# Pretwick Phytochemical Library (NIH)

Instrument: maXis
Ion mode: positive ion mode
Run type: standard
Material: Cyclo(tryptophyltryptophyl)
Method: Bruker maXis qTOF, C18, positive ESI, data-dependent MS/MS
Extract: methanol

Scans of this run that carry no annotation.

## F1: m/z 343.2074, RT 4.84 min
mass_to_charge: [109.0979,134.0415,150.0607,151.0130,163.0442,164.0088,166.1645,183.1712,184.0503,194.0746,213.0490,239.0226,240.2291,240.8136,241.2353,242.2465,268.0705,295.0535,296.0672,297.0670,311.0308,333.0316]
intensity: [19,18,13,15,19,14,12,21,15,18,14,18,100,12,15,20,43,11,14,16,10,19]

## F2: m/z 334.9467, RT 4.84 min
mass_to_charge: [117.9256,123.0813,173.0142,176.0246,191.0223,195.0296,214.9006,241.1102,266.1583,269.0331,275.0335,276.0444,294.0458,296.0667,297.0464,297.0754,306.0423,308.0056,311.0363,312.9890,316.0528,331.0153]
intensity: [34,41,39,38,50,100,39,38,39,42,45,36,31,38,41,45,45,40,55,36,51,45]

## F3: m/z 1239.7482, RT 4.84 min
mass_to_charge: [318.0620,319.0580,320.0590,328.1357,337.0692,341.0368,346.9836,499.1537,523.2396,547.0920,613.0510,622.7574,624.7257,635.4515,646.7089,648.0610,802.6749,825.5651,919.9270,929.1130,943.9892,1135.1094]
intensity: [16,100,36,13,13,15,16,12,13,10,10,10,17,12,14,11,14,12,10,13,13,13]

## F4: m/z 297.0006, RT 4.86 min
mass_to_charge: [115.0542,141.0699,142.0725,152.0630,157.0644,158.0665,168.0569,169.0646,181.0643,182.0654,185.0594,186.0620,197.0594,198.0637,213.0553,215.0685,223.0770,225.0537,241.0858,242.0879,253.0458,269.0806]
intensity: [7,18,4,6,30,5,8,30,11,5,29,5,47,9,13,5,4,18,100,16,4,7]

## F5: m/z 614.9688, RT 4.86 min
mass_to_charge: [147.0937,213.0576,254.0516,297.0737,316.0452,316.1444,318.0369,318.9213,319.0569,319.1064,319.2163,320.0627,321.0733,324.1029,325.0480,325.7208,326.0666,327.0476,328.0597,334.0491,338.0624,613.3484]
intensity: [5,5,5,9,15,5,5,6,100,5,6,23,10,5,16,6,5,7,6,5,6,5]

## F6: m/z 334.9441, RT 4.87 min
mass_to_charge: [159.0034,160.0491,163.0365,164.0061,169.0605,173.0220,174.0287,181.0638,185.0557,212.0437,212.0629,240.0385,252.0002,269.0263,280.9965,297.0291,298.0659,302.0477,303.0378,311.9913,316.0505,325.0527]
intensity: [42,47,49,46,42,56,53,54,53,87,43,44,46,51,43,57,61,53,49,60,100,95]

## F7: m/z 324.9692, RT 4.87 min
mass_to_charge: [95.0858,124.9875,131.9756,156.0484,169.0294,177.0267,190.2370,195.0322,195.0711,199.0327,212.0440,220.0601,225.0541,233.0630,259.2006,268.0789,273.9649,283.0453,293.0091,297.0428,297.0703,306.0316]
intensity: [29,38,28,15,20,32,4,41,4,23,100,31,27,33,36,81,24,40,31,41,36,55]

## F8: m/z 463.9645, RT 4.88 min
mass_to_charge: [163.0161,164.0138,170.0245,204.0278,224.0309,243.0981,262.1407,268.0675,311.0201,316.0458,317.0262,318.0653,320.0383,320.2982,322.6891,325.0507,325.6598,325.8070,326.0459,328.0056,334.0345,344.0149]
intensity: [23,32,22,32,26,29,27,27,22,50,29,23,23,33,23,100,24,26,28,30,23,27]

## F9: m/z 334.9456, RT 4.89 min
mass_to_charge: [168.0218,177.1564,181.0986,183.0456,185.0517,195.0298,204.0363,207.2155,212.0574,237.0540,268.0674,281.0432,283.0252,288.0273,296.0635,297.0320,302.0027,303.0273,306.0455,309.0156,316.0984,327.0134]
intensity: [43,56,36,45,48,55,68,47,100,36,51,36,55,53,53,47,47,36,59,38,41,45]

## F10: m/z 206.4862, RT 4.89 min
mass_to_charge: [123.0813,132.0259,134.0322,150.0191,154.0180,156.9970,164.0089,168.0542,171.0433,173.0141,173.1607,174.0208,179.0529,179.0875,183.0591,184.0486,195.0287,195.0878,199.0383]
intensity: [29,42,38,56,49,46,58,27,100,48,34,41,49,33,49,46,56,50,13]

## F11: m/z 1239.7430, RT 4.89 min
mass_to_charge: [182.0722,226.9509,250.1837,301.2112,319.0538,320.0599,321.0609,337.0700,341.0476,488.4376,516.0167,612.7943,613.8195,651.8964,791.1680,793.2182,793.9976,828.0137,943.9908,945.0010,945.9863,1006.1241]
intensity: [14,12,13,10,100,17,22,14,18,15,12,11,11,10,12,12,11,11,14,11,13,13]

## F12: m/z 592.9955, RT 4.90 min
mass_to_charge: [133.0845,160.9063,169.0617,208.9582,225.1854,235.1031,241.0858,269.0767,270.0785,278.1380,295.2208,296.8645,297.0777,297.2281,298.0861,299.0804,306.0768,331.2070,364.2426,423.6918,425.0612,591.3907]
intensity: [36,28,21,28,39,21,35,36,31,21,28,25,100,21,36,31,30,22,26,27,25,20]

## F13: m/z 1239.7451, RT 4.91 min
mass_to_charge: [109.1393,305.0922,319.0567,320.0611,321.0716,321.8530,324.0885,325.7495,329.1347,337.0624,561.9807,707.8254,736.4046,794.8052,796.8433,943.9842,944.9580,945.0253,1042.6990,1043.9011,1144.6699,1206.7234]
intensity: [10,14,100,33,25,10,12,14,12,13,10,11,12,11,11,11,12,18,13,12,11,11]

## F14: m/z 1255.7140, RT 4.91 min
mass_to_charge: [135.0016,232.1069,297.1079,321.0751,323.0896,332.2182,333.1439,335.0261,336.0454,338.1193,380.9450,385.0971,604.9760,762.2270,771.6242,825.6500,891.4410,899.1945,905.5497,932.9501,937.3565,1012.7634]
intensity: [44,44,51,33,27,44,36,100,38,43,31,28,41,35,33,39,29,35,39,27,34,31]

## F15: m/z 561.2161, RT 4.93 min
mass_to_charge: [103.9708,107.9678,139.0060,216.8978,230.8927,238.1401,249.1491,266.9282,296.9640,313.0310,320.9362,326.8461,342.8805,364.9190,372.3665,413.3463,420.0864,475.2965,481.1634,497.1855,542.2563,558.3774]
intensity: [55,100,58,45,57,83,77,57,81,51,47,58,57,47,64,92,77,70,60,91,74,55]

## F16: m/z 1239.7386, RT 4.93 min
mass_to_charge: [181.9541,242.9156,309.1444,319.0635,351.1740,408.7424,433.0630,511.0241,565.1370,578.1176,609.7633,636.9315,669.0770,740.7535,745.8812,765.9737,808.7247,879.6083,907.5154,912.7210,917.5616,1103.9115]
intensity: [47,37,41,100,33,31,40,54,42,42,40,52,32,44,36,37,43,50,37,34,38,51]

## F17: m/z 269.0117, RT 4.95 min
mass_to_charge: [97.9896,100.0771,105.0352,127.0541,131.9825,132.0054,135.0387,152.0623,157.8561,159.9081,163.0358,169.0656,171.0277,176.0056,191.0559,191.0972,213.0896,226.0763]
intensity: [44,26,100,42,40,37,43,88,50,26,47,42,13,32,24,35,33,40]

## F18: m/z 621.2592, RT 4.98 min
mass_to_charge: [107.9678,112.9204,133.0869,164.1082,200.9494,249.0675,306.2755,315.8474,342.9211,350.0115,366.8912,371.2346,458.9730,470.0956,487.3182,487.9585,505.0402,516.2249,537.0876,561.0898,561.2076,563.3644]
intensity: [81,49,92,100,62,67,49,65,62,67,41,70,37,41,70,76,56,44,67,44,62,54]

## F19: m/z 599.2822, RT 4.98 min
mass_to_charge: [115.0772,117.0928,175.0332,175.1332,227.0770,230.9351,233.9695,238.2447,308.9073,330.9935,332.8754,373.1313,374.1085,397.8753,424.9384,452.9172,478.8918,480.8929,489.1991,497.2567,537.2352,577.0990]
intensity: [37,100,45,41,37,18,77,59,45,34,32,40,38,37,46,32,46,33,23,34,27,36]

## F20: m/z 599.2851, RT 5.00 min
mass_to_charge: [117.0843,140.0829,175.1307,206.0085,256.9308,330.1650,334.8684,337.1120,351.0289,356.8399,360.8627,364.2581,366.0685,392.9523,394.1960,396.1029,417.1102,423.1558,443.1820,446.9818,486.1579,527.7930]
intensity: [47,39,100,34,48,44,29,34,32,39,31,32,38,21,45,45,30,23,24,25,51,36]

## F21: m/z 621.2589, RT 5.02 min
mass_to_charge: [130.1076,134.0899,144.0825,158.9609,220.9292,240.1378,257.0744,292.9174,297.1323,327.9231,414.4602,424.4833,436.7074,462.9257,463.1227,470.8383,482.2646,489.3578,501.0855,503.5566,510.4219,557.5599]
intensity: [67,64,76,64,83,62,62,73,70,100,86,62,73,75,65,65,64,64,79,90,65,65]

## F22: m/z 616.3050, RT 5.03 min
mass_to_charge: [107.9700,128.0500,135.0064,217.0944,243.9400,248.9043,271.0707,282.8949,334.1586,344.8922,350.8947,359.1370,377.1559,410.2570,412.0847,415.8551,451.8465,466.8737,518.7923,535.1893,539.8126,551.0935]
intensity: [80,76,96,96,67,84,87,100,76,51,96,56,69,80,93,49,49,89,49,69,67,96]

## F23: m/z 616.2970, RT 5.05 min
mass_to_charge: [117.0894,208.9266,248.9356,254.9312,310.0627,358.8765,436.8236,444.8382,445.3798,446.4095,446.4389,446.4978,475.1144,482.8020,497.0924,527.8246,559.1302,582.9754,585.0435,591.1296]
intensity: [100,47,58,91,91,56,79,42,51,23,42,26,84,63,47,63,86,40,93,72]

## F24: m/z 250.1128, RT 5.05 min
mass_to_charge: [118.0704,143.9654,152.0787,161.8848,178.0477,196.0600,197.0582,200.9353,207.0667,207.1068,219.0958,224.0938,247.0519]
intensity: [22,22,36,43,68,100,29,17,43,27,53,23,36]

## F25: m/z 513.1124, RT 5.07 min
mass_to_charge: [101.0671,114.0822,128.9545,148.0172,158.9707,183.0052,215.1017,273.1057,273.9945,275.0827,309.9959,310.9989,313.0661,315.1224,325.1104,345.0618,395.2710,417.0405,421.1556,426.8561,451.2453,475.2182]
intensity: [95,95,68,60,59,78,52,54,84,43,70,62,43,90,57,84,57,54,43,100,46,67]

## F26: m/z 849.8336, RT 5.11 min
mass_to_charge: [366.8567,420.8740,427.1688,449.7881,459.8900,465.0259,475.9302,498.0334,498.8383,529.7925,555.8594,565.7995,591.2455,623.7507,637.3389,656.1362,696.9442,700.9642,716.2377,791.0114,808.0027,810.0137]
intensity: [39,31,39,47,46,33,32,32,38,33,47,66,43,32,33,44,36,46,42,38,100,57]

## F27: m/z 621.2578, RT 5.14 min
mass_to_charge: [116.0485,134.9994,193.0777,215.0698,232.1252,275.1952,292.8968,297.0258,303.1280,331.3230,339.9313,368.9411,389.2562,392.9718,406.9178,421.0661,490.1899,516.7631,544.2744,547.8694,599.3648,619.4065]
intensity: [42,100,58,47,40,41,43,37,48,57,48,54,37,48,39,38,59,41,38,47,60,60]

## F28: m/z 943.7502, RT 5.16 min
mass_to_charge: [259.1110,315.0096,328.9400,391.6866,420.8945,443.1649,445.1615,446.0227,447.8488,449.6912,452.9977,460.0480,491.4157,509.1274,528.8860,610.6337,617.2663,668.6550,686.0743,770.2100,799.9704,825.5419]
intensity: [64,70,60,78,66,50,78,100,94,50,84,48,68,58,56,48,48,42,44,62,58,92]

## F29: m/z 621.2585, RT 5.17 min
mass_to_charge: [125.0209,135.0436,235.8698,274.1693,274.1990,276.8683,294.9166,320.9077,331.2071,350.9537,367.0894,370.0199,380.6850,414.9665,454.0657,473.3418,510.2417,537.1152,573.1530,608.2213,619.2606,619.3962]
intensity: [77,68,78,43,45,48,71,54,65,75,63,68,66,63,51,63,63,55,61,100,61,98]

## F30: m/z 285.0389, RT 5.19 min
mass_to_charge: [99.0149,115.0519,121.0631,135.0341,145.0656,154.0708,159.0738,162.0365,171.0781,177.0564,182.0712,183.0738,184.0488,195.0657,196.0880,210.0712,224.0879,225.0919,226.1022,227.0771,253.0779,270.0852]
intensity: [50,42,100,54,41,43,50,59,68,59,62,41,41,41,44,85,51,45,42,72,97,50]

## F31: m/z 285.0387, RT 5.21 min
mass_to_charge: [106.0430,121.0650,125.9573,128.0597,131.0468,134.0277,143.0499,145.0655,153.0688,158.9684,162.0310,165.0712,166.0732,167.0830,169.0619,177.0565,182.0739,210.0720,226.9811,242.0939,253.0839,257.1127]
intensity: [34,88,33,30,44,29,29,100,48,37,42,65,53,31,31,66,67,56,33,32,60,30]

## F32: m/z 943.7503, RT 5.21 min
mass_to_charge: [135.0041,243.1014,249.1775,264.1976,292.9105,305.0195,313.2848,357.1444,359.1067,423.1762,516.0216,519.1458,528.4652,610.7323,671.7416,699.0690,701.6868,705.6939,743.0200,753.0683,882.1489,935.7556]
intensity: [57,71,55,89,50,54,70,55,75,59,59,66,73,73,62,48,77,48,52,62,87,100]

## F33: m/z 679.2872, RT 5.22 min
mass_to_charge: [250.9368,271.0117,274.9180,291.1929,298.1726,359.9294,391.1041,403.7725,406.0191,422.2964,425.2914,429.1129,438.8268,446.0313,447.8068,453.1038,458.7259,460.9750,562.3305,641.6072,661.4033,677.3085]
intensity: [52,55,45,53,44,64,51,55,61,49,46,62,45,48,56,60,58,54,51,100,52,61]

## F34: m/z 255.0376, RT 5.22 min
mass_to_charge: [115.0559,127.0542,128.0589,132.0924,141.0663,149.0247,152.0565,153.0700,164.1541,165.0668,166.0849,167.0889,177.0637,178.0803,182.0697,194.0670,195.0894,205.0682,209.1566,237.0513,238.0635,241.0948]
intensity: [30,29,33,31,27,42,34,28,27,100,34,39,34,33,59,28,37,27,28,26,26,26]

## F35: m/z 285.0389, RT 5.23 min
mass_to_charge: [107.9617,115.0544,121.0649,122.0648,144.0563,145.0656,152.0647,153.0669,154.0750,162.0299,165.0697,171.0784,172.0849,177.0549,181.0648,182.0727,197.0950,198.0943,210.0654,225.0866,227.0659,238.0630]
intensity: [12,15,100,17,14,36,20,32,16,14,57,15,17,23,15,16,23,14,20,15,18,12]

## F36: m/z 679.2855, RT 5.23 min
mass_to_charge: [107.9679,145.0493,162.9299,164.9174,177.0639,205.1866,220.9321,241.9453,297.2215,333.2024,341.0258,380.9842,405.1774,406.3481,465.7776,468.7590,510.3229,516.1844,560.1381,636.0388,647.3165,674.0751]
intensity: [66,64,68,68,71,66,61,91,86,81,68,69,80,75,69,66,75,100,68,68,68,73]

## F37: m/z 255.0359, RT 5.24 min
mass_to_charge: [109.0293,121.9535,128.0724,141.0716,143.0809,149.0166,151.0543,152.0649,153.0536,155.0606,165.0685,166.0817,168.0916,169.0729,170.0643,176.0621,177.0707,179.0770,183.0766,195.0754,199.1143,223.0748]
intensity: [31,39,31,33,35,27,27,96,40,38,100,56,35,28,35,33,45,31,35,30,38,61]

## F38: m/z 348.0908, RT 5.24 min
mass_to_charge: [140.9204,168.0684,173.0430,174.0577,182.0616,186.0848,191.0505,193.0667,205.0718,206.0856,210.0617,218.0867,224.0700,225.0931,231.9070,246.0833,249.0990,269.9708,290.1309,312.0285,329.0160,331.7653]
intensity: [38,29,34,38,30,40,40,33,100,52,30,35,56,38,29,42,37,36,34,36,30,46]

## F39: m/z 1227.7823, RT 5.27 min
mass_to_charge: [107.9638,191.0039,279.1217,293.0912,306.0753,307.0933,308.1202,424.0858,503.4854,513.9263,543.0220,687.2954,702.7631,736.4706,849.1022,873.2932,913.9252,943.9928,944.9891,984.4703,1014.4061,1139.6339]
intensity: [25,30,25,25,27,91,35,25,26,24,23,27,23,24,25,25,23,100,40,30,30,25]

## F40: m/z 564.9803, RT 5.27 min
mass_to_charge: [115.0709,140.9582,164.9150,229.0007,247.8975,253.0822,320.1277,324.9028,353.2213,373.2085,401.0937,406.7295,415.2954,433.8259,436.9716,438.9689,449.8647,493.5804,512.8710,561.3590,563.3600,563.3808]
intensity: [72,68,57,62,58,60,100,60,67,52,67,48,67,67,80,67,50,82,70,53,50,63]

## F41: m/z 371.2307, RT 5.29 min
mass_to_charge: [166.9942,184.0191,185.1331,196.0538,211.0957,211.2085,231.0320,236.0809,239.1026,241.0886,268.0602,268.2112,268.2599,269.2628,323.0006,323.8847,327.0875,356.9866,368.4217,369.2899]
intensity: [25,30,26,17,8,33,18,27,18,17,21,30,100,29,24,23,19,18,26,23]

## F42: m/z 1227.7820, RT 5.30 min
mass_to_charge: [107.9700,158.9609,203.0768,237.1371,281.8548,307.0884,309.0999,362.2440,574.9021,662.3506,685.8871,695.8315,771.6418,845.7243,858.9662,869.0634,926.0826,937.1140,943.9760,945.0131,971.7288,1022.8730]
intensity: [23,20,21,20,18,36,30,26,27,20,20,18,18,20,23,17,22,26,100,43,24,19]

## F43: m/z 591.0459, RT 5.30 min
mass_to_charge: [107.9658,108.0175,121.0618,156.9897,193.9305,222.9008,264.8644,298.0765,305.1691,307.0957,307.1889,308.0998,309.0996,312.9609,327.1127,327.9808,359.0766,401.6558,429.1247,534.7474,545.3804,560.8073]
intensity: [20,23,24,25,30,18,31,23,28,98,21,100,26,20,22,24,17,25,16,17,20,24]

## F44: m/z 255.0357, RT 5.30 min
mass_to_charge: [115.0602,128.0607,139.0609,141.0740,147.1180,152.0620,153.0651,155.0507,156.0560,165.0670,166.0732,167.0833,168.0879,168.9727,169.0632,170.0688,179.0850,181.0613,188.0366,194.0754,195.0815,216.9273]
intensity: [25,42,26,56,28,56,58,24,24,61,86,65,38,27,25,30,23,24,32,36,100,24]

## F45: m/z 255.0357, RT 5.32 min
mass_to_charge: [105.0370,116.0636,128.0604,128.0837,129.0687,141.0667,142.0726,143.0881,152.0603,153.0661,154.0610,165.0674,166.0793,167.0853,170.0713,176.0645,178.0805,195.0801,196.0538,197.0616,197.1195,205.0698]
intensity: [18,16,32,16,30,24,25,18,100,29,22,87,28,74,17,18,31,86,16,21,18,22]

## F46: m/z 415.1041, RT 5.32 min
mass_to_charge: [100.9192,104.0663,105.0715,107.0866,113.0326,115.0602,119.0479,119.0855,120.0140,120.0864,121.0891,129.0631,133.0668,135.0794,136.0885,145.0972,156.0659,201.1499,273.0140,303.1732,352.9930,415.1087]
intensity: [16,31,17,29,14,22,23,100,6,48,11,22,20,15,16,13,11,5,9,14,10,9]

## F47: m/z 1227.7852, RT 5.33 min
mass_to_charge: [218.2102,226.9542,307.0424,307.0959,437.2150,438.1768,439.1689,453.1377,740.5050,747.6222,791.6055,798.7892,813.1235,873.6693,886.0132,939.3451,944.0052,970.3582,978.4780,989.1151,1095.1748,1095.4844]
intensity: [54,44,33,51,48,34,37,34,47,31,29,35,43,47,33,32,100,41,39,36,32,36]

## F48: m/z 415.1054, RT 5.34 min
mass_to_charge: [104.0609,105.0655,107.0869,108.0899,116.0550,117.0681,117.0886,118.0727,119.0854,120.0889,121.0978,133.0683,135.0806,136.0865,256.9308]
intensity: [7,5,13,3,3,6,3,4,100,15,4,4,18,4,3]

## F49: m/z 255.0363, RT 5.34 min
mass_to_charge: [96.0256,103.0624,105.0684,115.0561,128.0599,134.0415,141.0699,143.0500,150.0485,151.0791,152.0607,153.0684,153.0892,154.0758,165.0699,167.0852,176.0627,177.0666,180.0905,195.0802,197.0653,208.0531]
intensity: [19,18,18,32,26,25,34,18,18,19,100,22,17,18,82,36,26,18,17,71,19,30]

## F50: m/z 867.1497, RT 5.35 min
mass_to_charge: [437.2015,453.1664,454.1689,455.1660]
intensity: [6,100,26,11]

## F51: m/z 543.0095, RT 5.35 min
mass_to_charge: [130.1598,157.0795,168.9959,228.9223,256.9563,273.1587,335.3238,338.9964,339.1687,359.1143,377.4652,377.8906,386.4750,395.4733,399.0633,401.2011,404.4727,434.1077,437.1916,438.2002,443.4878,481.1768]
intensity: [45,37,52,41,42,37,42,47,47,40,46,44,100,46,40,76,48,38,49,65,42,44]

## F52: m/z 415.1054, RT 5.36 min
mass_to_charge: [103.0585,107.0850,108.0878,109.0957,110.0770,111.0440,117.0695,118.8589,119.0852,120.0895,121.0912,129.0596,133.0662,136.0884,145.0947,157.0993,330.1322,333.0205,366.4147]
intensity: [4,13,3,3,4,5,7,5,100,24,3,5,4,4,4,4,3,4,3]

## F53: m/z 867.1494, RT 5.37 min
mass_to_charge: [129.8397,133.1029,232.7988,264.2750,265.7200,287.3305,308.0054,352.8806,362.9220,404.8447,410.8213,437.1881,452.8874,453.1658,453.3280,454.1711,455.1655,456.1579,457.1740,457.3668,804.2089]
intensity: [3,3,3,4,4,3,3,3,3,3,3,5,3,100,3,29,11,9,3,3,3]

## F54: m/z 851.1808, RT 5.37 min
mass_to_charge: [200.1067,238.8655,269.9477,292.3383,310.2624,373.8966,405.8184,429.2281,436.5324,437.0496,437.1920,437.3894,438.1954,439.1945,440.2086,525.7872,644.0895,659.9040,672.7732,675.9578,694.6606,808.0032]
intensity: [4,3,3,4,3,4,4,3,3,4,100,4,27,10,6,3,4,4,3,5,4,6]

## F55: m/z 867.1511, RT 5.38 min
mass_to_charge: [158.9610,173.1870,240.7702,243.9429,249.1146,317.3913,379.9242,380.8791,404.0122,453.1648,454.1679,455.1602,570.1776,582.4229,598.7460,615.0875,644.8423,665.7812,669.7876,689.1690,722.2479,748.0516]
intensity: [31,29,23,22,25,25,20,19,21,100,83,30,19,27,19,19,21,24,21,26,28,26]

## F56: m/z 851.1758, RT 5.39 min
mass_to_charge: [107.9678,158.1012,161.0351,244.2819,249.0517,286.3497,310.9499,348.8953,437.1895,438.1952,511.8658,550.7567,563.9738,566.7515,567.1401,570.7527,583.9849,612.8438,622.7272,656.8706,676.0087,807.9865]
intensity: [38,37,37,35,63,25,28,34,82,48,35,26,33,25,34,37,30,29,42,31,61,100]

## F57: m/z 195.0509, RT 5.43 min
mass_to_charge: [95.0490,121.0310,121.0517,121.0736,122.0325,149.0602,151.0447,156.9521,164.9837,167.0686]
intensity: [100,92,11,35,32,30,30,14,40,11]

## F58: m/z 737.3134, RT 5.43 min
mass_to_charge: [128.9568,219.7827,242.9243,275.1158,293.1657,307.1572,317.9375,329.2323,342.3315,343.1495,351.0845,435.4809,464.8241,555.9579,559.1253,595.3272,603.3959,606.1465,639.8233,640.0750,657.4266,701.0536]
intensity: [85,64,98,61,64,81,75,56,91,100,53,63,56,68,59,63,66,59,56,53,71,64]

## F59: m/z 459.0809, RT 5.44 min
mass_to_charge: [111.0333,118.0531,119.0868,128.0633,143.0829,157.0968,161.0578,165.0655,169.0682,179.0768,199.0972,201.0791,204.1273,210.1221,214.0972,218.7689,226.0972,301.0968,302.1003,332.1203,351.1347,362.9522]
intensity: [57,47,55,48,48,44,56,45,57,62,48,49,44,51,44,51,64,45,100,48,46,49]

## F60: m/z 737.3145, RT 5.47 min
mass_to_charge: [133.0409,158.9682,175.1278,208.9351,253.9342,270.9655,278.2076,286.8819,294.0319,329.9874,339.1096,383.9691,388.7731,428.7867,438.1887,447.9832,479.7236,481.1937,503.2115,587.9254,678.1575,708.3602]
intensity: [74,70,74,70,69,85,85,83,80,78,83,67,83,98,72,91,87,100,70,76,67,72]

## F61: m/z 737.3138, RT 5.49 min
mass_to_charge: [226.9511,239.1299,252.9804,295.7817,307.0349,343.1640,357.7083,376.7650,423.8432,427.8928,466.8127,487.2196,499.1308,516.1022,545.3516,584.7783,595.2006,621.6197,651.3880,655.3458,658.0693,710.6926]
intensity: [100,83,75,71,81,75,81,71,75,85,83,71,81,88,75,73,73,79,77,81,73,100]

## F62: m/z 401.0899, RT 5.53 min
mass_to_charge: [101.9393,111.0081,118.9717,122.1006,140.9556,142.9141,142.9403,144.9676,163.1101,188.9325,222.9569,241.2150,243.0183,243.8619,263.0537,276.0672,284.8124,296.8677,300.2205,313.1998,332.1215,398.2600]
intensity: [48,47,50,46,52,43,47,47,49,44,50,48,46,51,46,54,46,49,57,44,100,49]

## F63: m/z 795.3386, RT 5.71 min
mass_to_charge: [107.9679,133.9769,134.9994,226.9451,268.1588,305.0089,311.1255,343.1349,359.0273,439.1227,440.1159,460.8766,501.4372,508.8535,527.0659,543.7034,625.0738,639.2247,685.2040,754.9643,764.7130,793.5605]
intensity: [39,51,39,39,57,37,38,100,65,36,27,16,30,43,42,32,45,25,35,33,42,37]
